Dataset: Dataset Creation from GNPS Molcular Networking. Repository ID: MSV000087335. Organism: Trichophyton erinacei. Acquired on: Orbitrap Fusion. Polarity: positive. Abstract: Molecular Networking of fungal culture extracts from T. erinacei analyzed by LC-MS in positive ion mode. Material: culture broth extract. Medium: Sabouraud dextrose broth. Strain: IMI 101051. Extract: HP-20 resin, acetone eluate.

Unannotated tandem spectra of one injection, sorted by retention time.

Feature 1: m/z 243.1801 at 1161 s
145.0921	14
147.1661	24
157.1101	12
159.1151	11
161.0611	11
163.1681	14
169.0611	13
171.1510	13
173.1311	26
183.1871	15
185.1540	19
187.1431	26
199.1730	20
200.1221	11
201.1601	53
215.1650	41
225.2431	100
226.1461	17

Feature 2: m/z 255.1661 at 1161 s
147.0870	27
157.0060	17
159.0460	24
161.0980	20
171.1651	48
173.1951	31
185.0860	54
197.1861	14
198.1250	27
199.1301	100
200.1530	37
211.1481	24
213.2040	64
214.2181	19
226.1441	19
227.1480	30
228.2191	28
237.0921	28

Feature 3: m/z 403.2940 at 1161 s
277.1261	19
279.2151	16
291.2240	21
293.2301	21
317.2241	14
319.3300	26
333.2161	27
334.1300	14
347.2570	36
356.2480	15
357.2650	24
358.2241	26
361.2721	29
374.2081	18
375.2480	21
376.1110	22
384.2040	45
385.3470	100

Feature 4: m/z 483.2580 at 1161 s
157.0700	7
371.1301	7
392.2041	6
421.3331	10
423.1790	24
426.2171	12
436.2610	10
437.2650	11
438.2061	11
439.1911	8
441.2030	9
446.2491	14
447.2141	12
454.1001	20
455.2121	12
464.2431	62
465.2431	100
466.1651	28

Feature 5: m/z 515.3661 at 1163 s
194.2190	17
259.0740	8
262.8771	7
305.1561	6
343.1590	29
351.1290	8
355.7171	9
361.2010	31
409.1240	5
410.3240	5
422.9840	5
461.8470	7
469.3920	6
480.5010	6
488.5811	8
497.3371	100
498.2910	48
515.3621	8

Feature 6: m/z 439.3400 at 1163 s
187.1501	3
189.1411	5
201.1731	17
281.1940	6
299.2410	9
323.0891	3
335.2791	4
339.2320	4
341.2931	4
352.2060	3
353.2531	18
365.3221	3
393.2421	4
403.2880	9
411.3440	5
420.4351	5
421.3430	100
422.2930	17

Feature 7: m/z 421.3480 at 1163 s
171.0410	10
187.1090	13
199.1421	13
215.2501	15
233.0540	10
237.0111	11
253.2220	10
268.1120	11
313.2380	12
321.1301	15
323.2191	22
325.2811	17
335.3461	70
336.2780	14
379.3081	10
403.3510	100
404.4651	19
419.1011	17

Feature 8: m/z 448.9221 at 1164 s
175.2071	18
177.9581	8
326.1800	8
342.0620	13
375.1291	17
376.1500	7
389.3331	41
390.1290	50
391.1950	12
392.3450	20
402.9581	13
405.2111	21
411.2191	15
434.1121	15
440.2430	100
440.8700	31
443.3940	10
446.1680	12

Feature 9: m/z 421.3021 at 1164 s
213.2111	17
225.1530	16
239.1361	26
251.2671	18
253.2691	20
281.2680	40
291.3081	15
295.2831	20
307.1761	17
323.2271	25
335.2910	83
337.1950	22
339.2671	16
365.1740	24
377.3560	15
379.3121	23
403.3141	100
404.2440	33

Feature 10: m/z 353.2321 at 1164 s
147.1870	12
151.1280	13
157.0070	18
185.1681	19
197.1260	25
199.1210	18
211.2331	17
213.1091	68
225.1190	19
243.2331	14
255.2281	32
265.0261	23
267.2511	100
281.1521	15
285.2281	12
325.3440	21
335.2461	88
343.1490	15

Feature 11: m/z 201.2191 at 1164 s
81.0720	3
130.9360	2
133.1161	3
145.1570	26
145.9601	8
158.0560	9
159.0741	100
160.1930	7
173.0461	7

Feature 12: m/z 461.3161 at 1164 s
165.0191	8
181.0491	8
183.0821	80
263.1281	6
277.2670	22
278.1931	7
279.1571	17
293.1891	21
307.2211	30
308.2170	6
346.2570	21
415.2621	20
416.2101	9
417.1731	6
433.2900	100
434.2570	31
443.3101	27
444.2811	8

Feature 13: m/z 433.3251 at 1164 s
183.0040	5
251.2330	12
254.1760	3
263.1001	3
264.1721	4
272.0690	4
289.2180	19
290.2971	6
293.1030	3
307.2601	100
308.3240	19
349.1121	3
388.0061	4
404.4471	4
415.2761	23
416.2460	30
417.3671	11
418.3491	6

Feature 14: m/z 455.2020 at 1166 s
198.1491	9
214.1701	11
241.0790	20
242.0761	19
254.0511	70
255.0430	11
322.2341	13
369.1171	27
370.1151	9
381.0320	21
386.1991	8
387.1331	75
388.0890	22
399.1511	46
400.1051	11
427.2401	23
437.2101	100
438.1771	41

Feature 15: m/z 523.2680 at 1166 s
266.0681	15
309.1320	20
310.2010	8
322.1530	43
323.1501	13
437.1381	6
454.2471	9
455.1740	93
456.1320	19
467.1780	100
468.1620	31
478.1211	7
479.2050	7
481.2761	6
487.3091	15
495.2701	17
505.2761	48
506.2951	12

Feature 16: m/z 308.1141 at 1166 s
237.0941	100
238.0520	11
255.0721	10
290.1320	12

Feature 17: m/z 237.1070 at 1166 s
209.0911	100
210.0541	14
227.0901	26
228.1011	4

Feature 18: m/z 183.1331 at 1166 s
70.0331	6
86.0890	2
127.0901	11
138.1591	84
139.0980	4
155.0781	100
156.0841	6
169.0291	4

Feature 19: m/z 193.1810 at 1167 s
70.0121	25
87.0931	6
98.0811	7
105.0490	36
107.1361	34
119.1601	11
133.0591	12
135.1241	8
137.1241	5
138.0351	12
147.0381	4
151.0281	11
152.1191	15
164.1441	15
165.1331	39
166.1760	28
175.2251	100
176.0810	7

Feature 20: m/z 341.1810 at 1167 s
239.1020	10
243.2301	10
253.2651	9
255.1681	23
269.1100	14
294.2831	11
295.1991	21
296.1371	12
299.0840	10
310.0760	13
312.1310	38
313.1761	24
314.1251	29
322.3151	24
323.2071	100
324.2050	18
325.0081	9
326.0881	11

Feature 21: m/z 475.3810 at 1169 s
249.1291	3
305.2310	2
353.3311	4
359.2251	2
371.2901	7
421.3361	15
422.3381	3
439.3661	46
440.3310	9
456.6571	3
457.3580	100
458.3470	13

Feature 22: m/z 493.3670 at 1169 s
421.3781	7
439.3221	23
456.2121	3
457.3361	56
474.5341	10
475.3800	100

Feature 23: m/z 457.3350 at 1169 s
163.0100	4
175.1050	3
187.1521	3
249.1881	4
269.3121	5
275.1880	3
287.2730	6
301.1431	3
317.2721	3
335.3361	3
353.3080	6
359.2421	4
371.2771	26
372.3361	5
421.3541	32
422.2480	4
439.3620	100
440.3311	19

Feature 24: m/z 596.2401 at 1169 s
479.3130	2
493.2751	3
522.2350	2
523.2361	74
524.2100	26
525.1561	3
536.2891	13
537.2700	100
538.2291	40
550.1351	4
551.2341	19
552.2220	15
553.2610	3
577.1711	3
578.2650	5
581.2111	16
582.1971	6

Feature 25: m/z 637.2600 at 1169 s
381.0100	7
523.2581	12
564.4200	9
565.2130	23
566.1891	9
577.3021	47
578.2621	30
579.2921	23
581.1321	11
582.2280	29
583.2590	100
584.2590	32
595.2191	40
596.2950	17
609.1610	17
618.3401	16
619.2360	20
620.2670	11

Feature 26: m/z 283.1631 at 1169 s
133.0970	23
159.0370	15
195.1811	19
199.0991	29
211.2220	27
213.1831	27
223.1591	21
227.2181	39
239.1781	77
240.1310	36
241.1061	40
242.1091	16
252.9801	22
254.1191	25
255.1231	60
256.2421	29
265.1181	100
266.0810	36

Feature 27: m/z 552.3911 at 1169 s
267.1620	3
516.3470	4
533.3621	14
534.3990	100
535.3821	21

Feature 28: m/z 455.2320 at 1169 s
214.1300	15
241.0961	27
242.0741	25
254.0481	72
255.0031	16
322.1190	9
369.1771	33
370.0941	10
381.1111	25
386.1611	9
387.1311	83
388.1891	21
399.1381	62
400.1780	19
413.1011	8
427.1880	22
437.1770	100
438.1891	43

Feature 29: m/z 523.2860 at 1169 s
198.0921	7
214.1630	8
266.0911	9
309.1900	18
310.1350	15
322.2050	46
323.2580	7
437.2031	8
449.3051	6
455.2191	74
456.2080	17
467.2101	100
468.1821	25
478.2090	16
479.2590	8
495.3581	9
505.2851	36
506.2151	16

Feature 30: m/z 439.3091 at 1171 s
201.1391	6
213.1901	6
269.1741	10
271.3011	5
281.2451	6
283.2271	4
311.2470	6
325.2391	4
335.2531	4
341.2140	9
353.2661	22
354.2751	8
392.2931	6
393.1431	13
411.3501	6
420.2411	6
421.3621	100
422.3021	19

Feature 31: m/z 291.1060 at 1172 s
263.0791	100
264.0461	12
281.0561	25
281.9971	3

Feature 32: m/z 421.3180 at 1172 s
183.1090	13
187.1431	14
199.1720	14
201.2080	13
253.2931	12
267.2440	13
270.9631	15
281.1790	36
283.2720	14
319.3121	26
323.2700	13
335.1960	58
337.1960	13
339.2891	20
365.2001	15
379.2820	12
403.3191	100
404.2111	37

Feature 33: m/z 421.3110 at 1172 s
213.2031	13
225.2670	11
239.1420	13
253.1290	21
279.2421	17
281.2131	27
293.2870	13
295.2140	15
297.1600	13
333.3121	13
335.2671	59
336.2090	13
337.1920	14
351.1580	12
365.2901	22
393.1950	18
403.2751	100
404.3161	29

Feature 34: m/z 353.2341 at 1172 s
127.0490	17
146.9781	15
185.1170	16
186.9870	11
199.2171	24
199.8630	19
211.1681	18
213.2421	34
225.1020	15
227.1890	13
228.1460	13
253.1071	14
255.2640	23
267.1891	69
279.1391	13
293.0490	13
325.1501	19
335.2151	100

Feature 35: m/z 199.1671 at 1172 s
67.9651	5
86.0971	100
136.1211	56
137.0321	5
143.0490	12
153.1471	39
154.1351	23
157.1001	4
171.1471	23
172.1051	7
181.1361	22
182.0510	3

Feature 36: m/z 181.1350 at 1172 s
68.0221	6
70.0751	12
113.0531	14
124.0931	3
136.1531	12
153.1341	100
154.0620	8
163.1261	2
164.1741	3
165.0270	3

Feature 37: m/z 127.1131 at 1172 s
70.0811	16
71.0701	8
81.9891	39
98.1331	4
99.1301	100

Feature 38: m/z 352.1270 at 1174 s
306.1460	53
307.0641	10
324.1510	100
325.1190	20

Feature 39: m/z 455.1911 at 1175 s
214.1331	17
241.0830	25
242.0271	15
243.0571	7
254.0791	61
255.0481	14
322.1251	14
323.2650	6
369.1511	25
370.1260	11
381.0960	20
387.1141	79
388.0191	18
399.1461	54
400.1151	17
427.2440	19
437.1771	100
438.2261	37

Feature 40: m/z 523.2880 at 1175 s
198.1121	10
309.2380	22
310.1391	10
322.2010	46
323.1341	17
453.2291	8
454.0881	18
455.1911	69
456.1461	22
467.2041	100
468.1250	21
478.2180	26
479.1230	9
487.3251	24
495.2740	11
496.2561	14
505.1060	55
506.2001	27

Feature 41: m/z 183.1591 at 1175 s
70.0791	5
127.0801	15
138.1131	98
139.0550	5
155.1851	100
156.1271	8

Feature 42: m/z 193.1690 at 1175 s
70.0371	36
87.0410	3
98.0441	3
105.0520	28
105.9381	4
107.1361	23
119.1170	10
133.1181	9
135.1650	4
138.1691	4
151.0251	10
152.0591	12
164.0860	8
165.0871	24
166.1051	24
175.1181	100
175.8251	14
179.1421	8

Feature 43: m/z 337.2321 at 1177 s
185.1841	2
187.0791	5
209.1651	13
211.1331	3
213.1701	3
223.1641	3
225.1410	3
227.1741	12
237.2051	4
239.1330	4
255.2001	5
267.1560	2
281.2731	3
293.2771	4
295.1500	4
309.2501	7
319.2201	100
320.1750	8

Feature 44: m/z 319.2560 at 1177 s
171.1571	6
181.1681	6
185.1341	5
197.1281	8
209.1661	100
210.1061	13
211.1161	11
223.2491	27
227.1950	8
235.0920	12
237.1681	25
249.1250	14
251.1630	8
263.1941	37
264.1690	7
277.1890	17
291.2211	6
304.2861	6

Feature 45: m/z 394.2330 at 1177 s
263.1011	54
279.3030	14
281.3201	16
293.2010	36
295.2110	16
309.1490	19
313.1750	26
319.2121	81
320.1560	26
333.1371	16
335.2020	18
339.1830	15
348.0441	18
357.3170	23
366.2870	52
375.1890	100
376.1411	81
377.1891	74

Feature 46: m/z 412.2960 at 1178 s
158.0241	2
209.1811	2
213.1910	4
227.2271	5
241.1921	4
295.1931	3
309.2210	3
319.2461	24
320.1131	6
337.2870	100
338.1920	16
394.2440	5

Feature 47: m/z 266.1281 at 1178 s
167.0551	24
168.0791	2
185.1341	5
195.0921	48
196.1051	5
213.0881	7
221.1371	3
248.1201	100
249.0910	23

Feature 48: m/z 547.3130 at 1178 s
193.0311	6
277.2220	6
279.1521	8
291.1760	8
363.1510	6
375.2901	100
376.2421	23
405.1511	5
435.2291	12
493.2490	5
502.3411	6
503.4041	6
511.3430	13
519.3691	10
528.3030	33
529.2921	84
530.3851	29
531.4321	9

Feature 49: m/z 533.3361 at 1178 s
167.9831	4
291.1301	12
292.7010	5
341.1811	21
342.1041	4
359.0881	43
373.1730	8
451.1710	3
457.2340	7
458.1760	3
474.9030	4
479.1850	3
490.2420	6
496.3720	4
512.8560	4
514.2740	9
515.3180	100
516.2671	28

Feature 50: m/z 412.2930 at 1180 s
158.1691	3
213.1900	4
227.1601	4
241.2021	5
295.2391	3
309.2740	4
319.2691	26
320.2960	3
337.3091	100
338.2721	16
394.2820	6

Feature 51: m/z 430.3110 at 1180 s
319.2180	2
337.2411	13
338.2381	2
412.2910	100
413.2591	14

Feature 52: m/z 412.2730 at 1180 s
157.9550	2
159.0080	2
185.1611	2
213.0780	4
215.2090	2
223.1741	2
224.2081	2
227.1631	5
241.1331	7
295.1960	2
304.1620	2
309.2671	4
319.2470	27
320.2220	8
337.2271	100
338.2380	19
394.2090	6

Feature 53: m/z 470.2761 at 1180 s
213.0940	2
339.2140	4
377.1561	3
394.2421	4
395.2540	42
396.2530	11
424.3711	4
425.3411	2
434.1771	4
435.2730	4
451.2521	10
452.2600	100
453.1641	35
453.8311	3

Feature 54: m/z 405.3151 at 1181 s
201.1070	24
253.1540	27
267.2541	43
281.2550	62
293.2601	47
295.2561	44
307.1371	30
309.2541	39
321.2721	66
323.3051	57
335.2540	37
349.3430	100
362.2700	37
363.2931	40
377.3311	26
378.1711	23
387.3071	68
388.3191	27

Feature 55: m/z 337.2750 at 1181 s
147.0311	30
149.1391	19
157.0351	27
173.1351	16
185.1060	43
187.0290	27
199.1210	34
201.2180	40
211.2051	16
213.1841	35
227.1880	33
239.2381	42
241.1840	54
253.1951	58
255.1711	44
267.1761	56
281.2251	100
295.1520	26

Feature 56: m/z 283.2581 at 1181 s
123.1211	12
146.8641	19
159.1080	42
161.1390	14
173.1581	33
174.0540	20
175.0091	18
186.0600	12
187.2170	28
189.1460	14
199.1400	36
200.1231	15
201.1511	36
213.1610	53
227.1991	100
228.1351	29
241.2461	53
255.1561	23

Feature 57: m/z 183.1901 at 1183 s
70.0840	6
127.0551	14
138.1431	100
139.1350	8
155.1631	97
156.1690	11

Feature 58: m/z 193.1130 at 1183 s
70.0741	36
87.0821	8
98.0991	5
105.0811	24
107.0591	24
119.0210	7
123.0511	5
133.0881	13
135.0830	7
138.0870	9
149.1001	8
150.1320	8
151.0341	7
151.9491	11
164.0140	14
165.0551	25
166.0550	25
175.1241	100

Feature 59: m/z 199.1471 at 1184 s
68.0061	7
86.0711	100
136.0791	56
137.1470	4
143.1161	16
152.1921	2
153.1701	49
154.1111	24
171.0781	27
172.1341	4
181.1330	21

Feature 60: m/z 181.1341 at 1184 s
67.9571	5
70.0641	12
113.0820	13
124.0681	3
136.0840	13
153.1480	100
154.1661	7
165.0170	3
